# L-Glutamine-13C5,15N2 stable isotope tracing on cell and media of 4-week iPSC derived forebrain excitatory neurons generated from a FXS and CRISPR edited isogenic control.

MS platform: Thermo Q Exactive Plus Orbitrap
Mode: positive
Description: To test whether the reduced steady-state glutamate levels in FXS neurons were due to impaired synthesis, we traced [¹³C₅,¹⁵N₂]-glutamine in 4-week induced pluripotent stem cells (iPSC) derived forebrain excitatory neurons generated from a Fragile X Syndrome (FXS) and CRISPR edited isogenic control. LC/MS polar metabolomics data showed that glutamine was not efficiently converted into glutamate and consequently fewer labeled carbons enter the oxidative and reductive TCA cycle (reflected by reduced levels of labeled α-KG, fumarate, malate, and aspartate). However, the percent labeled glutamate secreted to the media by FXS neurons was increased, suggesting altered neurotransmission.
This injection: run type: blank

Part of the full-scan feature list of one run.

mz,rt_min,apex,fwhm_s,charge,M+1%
106.087,3.61,3.1e5,33,-,-
208.060,3.61,1.1e5,23,-,-
239.069,3.61,8.6e4,33,-,-
436.342,3.61,6.8e4,26,-,-
309.227,3.61,5.1e4,7,-,-
209.165,3.61,3.5e4,6,-,-
202.107,3.63,6.5e5,23,1,12
96.081,3.63,5.7e5,88,-,-
121.040,3.63,4.9e5,16,-,-
139.050,3.63,3.6e5,20,-,-
134.081,3.63,2.7e5,13,-,-
244.263,3.63,1.4e5,23,-,-
266.080,3.63,8.5e4,48,-,-
417.377,3.63,6.0e4,23,-,-
297.000,3.63,5.9e4,15,-,-
822.752,3.63,4.7e4,13,-,-
291.243,3.63,3.7e4,19,-,-
100.022,3.66,3.7e5,20,-,-
120.056,3.66,9.9e4,20,-,-
268.104,3.66,5.6e4,19,-,-
280.104,3.66,5.5e4,10,-,-
115.070,3.66,5.5e4,23,-,-
135.117,3.66,5.3e4,22,-,-
312.122,3.66,4.6e4,7,-,-
296.051,3.66,4.0e4,20,-,-
158.096,3.71,3.8e5,101,-,-
170.081,3.71,3.7e5,19,-,-
123.092,3.71,1.8e5,30,-,-
157.134,3.71,1.8e5,92,-,-
131.061,3.71,1.1e5,7,-,-
167.118,3.71,1.1e5,84,-,-
145.076,3.71,1.0e5,39,-,-
143.118,3.71,8.9e4,58,-,-
135.092,3.71,8.7e4,98,-,-
104.037,3.71,6.9e4,42,-,-
165.139,3.71,6.5e4,12,-,-
149.107,3.71,4.9e4,13,-,-
153.077,3.71,4.8e4,16,-,-
115.123,3.73,8.7e5,35,-,-
139.123,3.73,8.0e5,83,-,-
98.072,3.73,3.7e5,143,-,-
212.033,3.73,8.8e4,54,-,-
181.097,3.73,8.6e4,97,-,-
165.102,3.73,7.7e4,127,-,-
265.154,3.73,7.5e4,36,-,-
103.087,3.73,6.6e4,71,-,-
240.124,3.73,5.7e4,19,-,-
163.112,3.73,5.5e4,43,-,-
214.253,3.73,4.9e4,16,-,-
78.956,3.73,4.8e4,16,-,-
270.315,3.73,4.2e4,17,-,-
83.061,3.75,7.9e5,185,-,-
158.081,3.75,3.7e5,33,-,-
168.056,3.75,1.7e5,19,-,-
148.023,3.75,1.5e5,20,-,-
271.074,3.75,7.5e4,17,-,-
252.144,3.75,6.2e4,25,-,-
290.269,3.75,6.1e4,14,-,-
286.310,3.75,6.0e4,26,-,-
226.180,3.75,6.0e4,65,-,-
170.129,3.75,5.8e4,35,-,-
237.164,3.75,5.0e4,35,-,-
93.045,3.75,4.7e4,13,-,-
231.134,3.75,4.4e4,10,-,-
176.092,3.78,8.3e5,22,1,8
168.058,3.78,5.1e5,16,-,-
150.048,3.78,4.5e5,12,-,-
169.063,3.78,3.1e5,16,-,-
191.081,3.78,2.0e5,12,-,-
132.121,3.78,1.5e5,224,-,-
150.046,3.78,1.4e5,13,-,-
168.050,3.78,1.3e5,17,-,-
154.097,3.78,9.7e4,148,-,-
153.066,3.78,8.9e4,70,-,-
168.113,3.78,8.9e4,81,-,-
149.082,3.78,8.1e4,58,-,-
182.118,3.78,7.7e4,43,-,-
309.227,3.78,7.0e4,26,-,-
215.103,3.78,6.9e4,44,-,-
532.439,3.78,6.7e4,29,-,-
212.128,3.78,4.6e4,20,-,-
144.085,3.78,4.4e4,20,-,-
267.047,3.80,6.5e5,16,1,12
127.087,3.80,5.1e5,278,-,-
151.052,3.80,3.1e5,14,-,-
238.107,3.80,1.8e5,22,-,-
289.046,3.80,1.2e5,32,-,-
234.185,3.80,6.6e4,123,-,-
166.975,3.80,5.3e4,26,-,-
187.144,3.80,5.1e4,57,-,-
259.190,3.80,4.9e4,35,-,-
94.066,3.83,7.8e5,16,-,-
139.087,3.83,3.6e5,20,-,-
130.123,3.83,2.0e5,116,-,-
377.145,3.83,1.3e5,22,-,-
106.065,3.83,9.8e4,17,-,-
343.306,3.83,7.5e4,67,-,-
129.055,3.83,4.6e4,16,-,-
213.094,3.83,4.5e4,17,-,-
95.061,3.85,5.8e5,101,-,-
